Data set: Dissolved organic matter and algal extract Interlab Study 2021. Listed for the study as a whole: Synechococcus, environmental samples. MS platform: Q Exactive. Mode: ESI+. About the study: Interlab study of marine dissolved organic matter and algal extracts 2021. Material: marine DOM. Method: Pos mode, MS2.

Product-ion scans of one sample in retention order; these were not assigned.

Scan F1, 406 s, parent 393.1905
(393.195;87.7); (375.183;74.3); (375.144;88.8); (347.150;72.5); (333.134;71.3); (315.160;74.8); (315.123;100.0); (287.129;90.6); (273.113;65.6); (269.118;87.3)
(245.118;64.2); (241.123;82.3); (227.107;84.1); (199.112;75.4); (157.102;75.5); (123.081;66.2); (109.065;77.9); (107.086;70.1)

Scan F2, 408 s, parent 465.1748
(281.117;61.5); (173.096;64.0); (157.102;63.4); (145.102;65.7); (135.081;78.5); (133.102;68.6); (131.086;64.9); (123.081;71.4); (119.086;97.1); (109.066;100.0)
(107.086;93.1); (105.071;81.4); (95.086;79.5); (95.050;73.6); (93.071;82.6); (91.055;62.5); (83.050;80.6); (81.071;83.2)

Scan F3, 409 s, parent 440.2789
(440.281;100.0); (423.161;3.7); (422.270;3.7); (408.232;6.5); (405.148;3.9); (345.134;4.8); (331.119;3.7); (288.196;4.4); (285.113;3.8); (257.118;3.7)
(123.081;3.7); (120.082;4.3); (113.024;6.0); (109.066;4.2); (107.086;3.7); (105.071;3.7); (103.040;10.4); (93.071;3.7)

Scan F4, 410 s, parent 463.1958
(385.167;69.2); (159.081;63.0); (157.102;63.4); (145.102;67.0); (135.081;64.4); (133.102;63.2); (123.081;89.8); (121.065;67.3); (119.086;89.1); (109.065;100.0)
(107.086;81.4); (105.071;73.4); (97.066;62.2); (95.086;64.6); (95.050;80.4); (93.071;69.2); (83.050;91.0); (81.071;67.2)

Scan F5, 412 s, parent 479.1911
(479.193;99.3); (341.140;68.1); (161.097;73.4); (147.081;68.0); (137.060;77.9); (135.081;78.9); (123.081;89.0); (121.102;68.7); (121.066;76.3); (119.086;93.2)
(109.066;100.0); (107.086;86.4); (105.071;73.4); (95.086;84.4); (95.050;74.0); (93.071;82.3); (83.050;98.4); (81.071;81.2)

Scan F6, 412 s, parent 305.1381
(305.142;100.0); (287.166;51.1); (287.130;49.6); (259.171;33.4); (259.135;53.6); (245.155;38.3); (245.119;58.8); (231.138;36.3); (227.108;34.9); (217.123;49.3)
(203.107;36.9); (199.112;50.8); (185.097;38.9); (171.117;50.7); (159.117;32.9); (157.102;49.9); (145.102;36.9); (119.086;33.4)

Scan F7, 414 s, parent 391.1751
(373.166;100.0); (359.114;61.6); (345.171;77.9); (331.156;70.2); (327.159;70.2); (313.144;85.5); (285.149;68.2); (271.134;58.1); (267.138;65.3); (253.124;66.6)
(215.108;53.9); (211.113;63.3); (183.118;54.7); (157.102;53.7); (149.024;95.8); (119.086;64.1); (109.066;64.8); (107.086;54.5)

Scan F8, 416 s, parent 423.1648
(345.134;100.0); (327.160;75.2); (327.123;79.2); (299.128;76.9); (285.113;95.1); (257.117;83.6); (229.123;78.3); (215.107;79.2); (201.092;74.0); (199.112;73.6)
(157.102;79.3); (135.081;77.6); (123.081;73.8); (119.086;74.0); (109.066;73.5); (95.050;77.5); (93.071;69.7); (83.050;74.8)

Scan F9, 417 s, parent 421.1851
(421.191;100.0); (403.179;86.0); (385.164;67.0); (357.171;76.4); (343.156;79.8); (297.150;75.3); (283.134;80.0); (255.139;67.5); (241.124;71.4); (227.108;75.3)
(215.108;68.6); (147.081;66.5); (119.086;79.7); (109.066;88.3); (107.086;79.1); (95.050;72.4); (93.071;76.9); (83.050;80.5)

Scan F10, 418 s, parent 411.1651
(393.274;100.0); (393.149;46.7); (392.217;45.8); (377.160;45.5); (333.134;50.9); (317.139;41.7); (315.160;44.2); (315.123;44.7); (301.108;41.7); (287.129;48.1)
(273.113;55.1); (245.117;41.0); (231.102;45.7); (227.108;45.9); (215.107;41.2); (173.097;40.0); (109.066;40.1); (107.086;49.8)

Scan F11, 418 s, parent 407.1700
(407.169;59.9); (390.220;89.8); (389.158;47.5); (347.151;35.7); (343.155;40.9); (329.139;55.4); (301.144;44.2); (287.128;37.0); (283.134;48.7); (269.118;43.9)
(241.124;39.9); (143.118;100.0); (119.086;40.9); (109.066;35.6); (107.086;39.0); (93.071;36.9); (84.082;52.6); (81.071;36.0)

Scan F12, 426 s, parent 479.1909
(479.186;100.0); (341.139;51.6); (173.097;51.2); (171.115;61.1); (143.086;55.1); (135.081;65.8); (133.102;53.8); (123.081;62.0); (121.102;58.2); (121.065;56.9)
(119.086;58.2); (109.066;78.1); (107.086;62.1); (105.071;49.9); (95.050;68.3); (93.071;55.7); (83.050;69.2); (81.071;58.4)

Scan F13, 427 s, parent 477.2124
(203.140;100.0); (171.114;80.3); (149.097;62.9); (147.081;61.6); (145.101;62.4); (143.086;71.5); (135.081;60.9); (123.081;56.7); (121.102;63.3); (119.086;69.4)
(111.045;55.5); (109.066;88.0); (107.086;65.7); (95.050;77.6); (93.071;65.1); (86.097;58.7); (83.050;69.1); (81.071;69.9)

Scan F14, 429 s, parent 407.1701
(407.168;94.1); (390.219;100.0); (389.155;63.2); (375.145;58.9); (347.151;58.6); (329.139;93.5); (311.128;70.2); (301.144;66.3); (287.128;61.6); (283.133;77.1)
(269.118;76.0); (241.123;82.0); (227.108;68.1); (173.096;57.7); (123.081;59.5); (119.086;60.6); (109.066;78.8); (107.086;67.4)

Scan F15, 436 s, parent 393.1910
(393.195;90.4); (375.183;83.7); (315.161;100.0); (315.124;79.2); (301.145;74.5); (297.150;68.1); (287.130;80.4); (273.114;79.6); (255.139;69.8); (255.103;69.3)
(241.123;78.8); (227.108;80.4); (213.092;66.9); (173.096;66.8); (119.086;67.8); (109.066;68.3); (107.086;70.3); (95.050;69.6)

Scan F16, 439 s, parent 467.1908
(389.161;80.4); (371.150;77.6); (269.118;73.0); (201.092;77.4); (173.096;78.6); (161.097;77.6); (125.060;71.4); (123.081;87.7); (119.086;79.3); (109.066;100.0)
(107.086;84.9); (105.071;74.3); (95.086;78.1); (95.050;73.0); (93.071;82.2); (83.050;83.9); (81.071;79.1); (69.035;85.5)

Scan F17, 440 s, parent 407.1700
(407.166;92.3); (389.156;79.6); (375.146;54.3); (329.139;100.0); (311.128;54.6); (301.144;60.8); (287.129;51.2); (283.133;63.6); (269.118;62.8); (255.139;57.0)
(241.124;57.9); (227.108;56.9); (157.102;51.9); (135.081;52.6); (119.086;56.9); (109.066;62.2); (107.086;61.3); (93.071;50.7)

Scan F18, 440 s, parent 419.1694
(419.168;100.0); (401.154;65.2); (359.150;62.6); (341.141;61.7); (313.144;63.7); (299.129;60.9); (173.133;92.0); (135.081;69.1); (133.102;80.4); (123.081;68.6)
(119.086;80.5); (109.066;75.4); (107.086;80.8); (105.071;64.3); (95.086;74.4); (95.050;61.0); (93.071;70.1); (81.071;67.5)

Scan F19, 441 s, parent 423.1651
(405.200;81.6); (345.172;73.5); (345.135;84.8); (327.161;76.6); (299.130;71.1); (285.114;100.0); (271.135;67.3); (257.118;72.1); (243.101;64.9); (229.123;77.8)
(227.108;65.4); (173.096;64.3); (119.086;68.8); (109.066;79.2); (107.086;74.7); (95.050;65.7); (93.071;64.7); (83.050;76.8)

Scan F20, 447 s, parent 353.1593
(353.159;65.9); (335.149;87.5); (303.124;54.2); (275.129;94.8); (261.113;59.3); (257.118;59.5); (247.133;55.8); (233.118;66.0); (229.123;70.1); (215.107;88.4)
(201.092;65.5); (187.112;71.5); (173.097;74.0); (159.117;59.2); (145.086;100.0); (109.066;56.9); (107.086;54.6); (73.066;94.2)

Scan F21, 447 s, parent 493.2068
(493.210;72.6); (185.130;56.9); (163.076;50.5); (161.096;47.9); (151.076;49.8); (143.086;55.4); (135.081;55.8); (123.081;50.9); (121.065;54.0); (119.086;49.3)
(109.066;58.2); (107.086;60.3); (95.086;51.0); (95.050;62.4); (93.071;52.9); (86.097;100.0); (83.050;61.4); (81.071;51.5)

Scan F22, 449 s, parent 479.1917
(479.186;73.6); (173.097;72.4); (145.102;68.6); (135.081;72.6); (133.102;66.5); (131.086;74.1); (121.102;72.1); (121.065;65.0); (119.086;97.4); (109.066;99.1)
(107.086;100.0); (105.071;87.2); (95.086;84.4); (95.050;85.6); (93.071;93.4); (85.066;70.1); (83.050;78.0); (81.071;77.4)

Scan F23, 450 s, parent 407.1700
(407.166;96.1); (389.160;80.7); (375.147;70.3); (347.150;66.4); (329.139;100.0); (301.144;85.9); (287.129;76.8); (283.134;86.4); (269.154;65.5); (269.118;80.4)
(255.139;64.9); (241.123;81.8); (227.108;71.8); (213.128;62.2); (173.096;68.3); (119.086;63.8); (109.066;66.4); (107.086;73.4)

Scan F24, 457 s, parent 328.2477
(311.222;8.1); (215.167;9.3); (176.129;47.2); (159.121;6.5); (158.118;100.0); (141.091;29.2); (140.107;46.4); (123.081;28.7); (112.113;6.5); (107.086;6.3)
(99.081;8.7); (99.045;7.1); (98.097;15.3); (98.061;7.6); (95.086;24.4); (93.071;5.7); (81.071;11.9); (69.071;6.8)

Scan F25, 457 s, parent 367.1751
(349.165;100.0); (331.154;66.5); (317.139;67.7); (307.155;60.7); (303.160;66.7); (289.144;97.0); (275.129;59.9); (271.133;72.9); (261.113;59.5); (257.118;60.4)
(243.139;70.3); (229.123;91.8); (215.107;66.7); (201.092;60.9); (187.112;66.4); (173.096;64.1); (119.086;62.1); (107.086;63.6)

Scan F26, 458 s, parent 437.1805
(437.178;92.1); (419.164;76.7); (387.140;73.2); (359.150;94.6); (299.129;96.7); (285.113;74.8); (189.091;76.4); (173.096;76.6); (147.081;74.6); (135.081;78.4)
(119.086;90.0); (109.065;100.0); (107.086;87.6); (95.086;74.6); (95.050;88.9); (93.071;78.8); (83.050;75.5); (81.071;80.4)

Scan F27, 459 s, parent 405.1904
(387.183;59.6); (327.160;64.2); (285.149;43.7); (262.253;49.4); (215.107;82.9); (214.159;100.0); (157.102;46.5); (135.081;46.8); (133.102;46.9); (123.081;51.7)
(121.102;43.2); (119.086;56.5); (109.066;53.6); (107.086;51.4); (95.086;56.0); (95.050;48.0); (93.071;48.5); (81.071;54.2)

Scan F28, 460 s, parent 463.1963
(184.074;74.7); (173.097;72.7); (163.076;69.6); (145.102;71.0); (135.081;68.7); (123.081;70.9); (121.102;76.1); (119.086;81.2); (109.066;72.0); (107.086;100.0)
(105.071;66.2); (99.045;65.6); (97.066;65.6); (95.086;75.8); (95.050;72.4); (93.071;80.6); (83.050;74.7); (81.071;78.0)

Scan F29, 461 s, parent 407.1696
(407.167;100.0); (389.204;62.8); (375.143;60.2); (329.175;62.7); (329.139;84.8); (301.144;75.0); (283.133;74.4); (269.118;60.3); (255.139;64.3); (241.123;72.5)
(227.108;68.5); (199.112;60.5); (173.096;63.5); (119.086;65.9); (109.065;69.9); (107.086;60.4); (93.071;66.8); (81.071;62.2)

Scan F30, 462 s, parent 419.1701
(419.165;77.0); (401.151;45.3); (359.148;48.8); (341.139;52.1); (327.160;44.9); (313.144;49.0); (288.290;100.0); (173.097;49.6); (161.096;45.7); (123.081;55.2)
(121.102;48.7); (119.086;48.5); (109.065;68.4); (107.086;55.6); (95.086;50.2); (93.071;48.0); (83.050;52.4); (81.071;51.6)
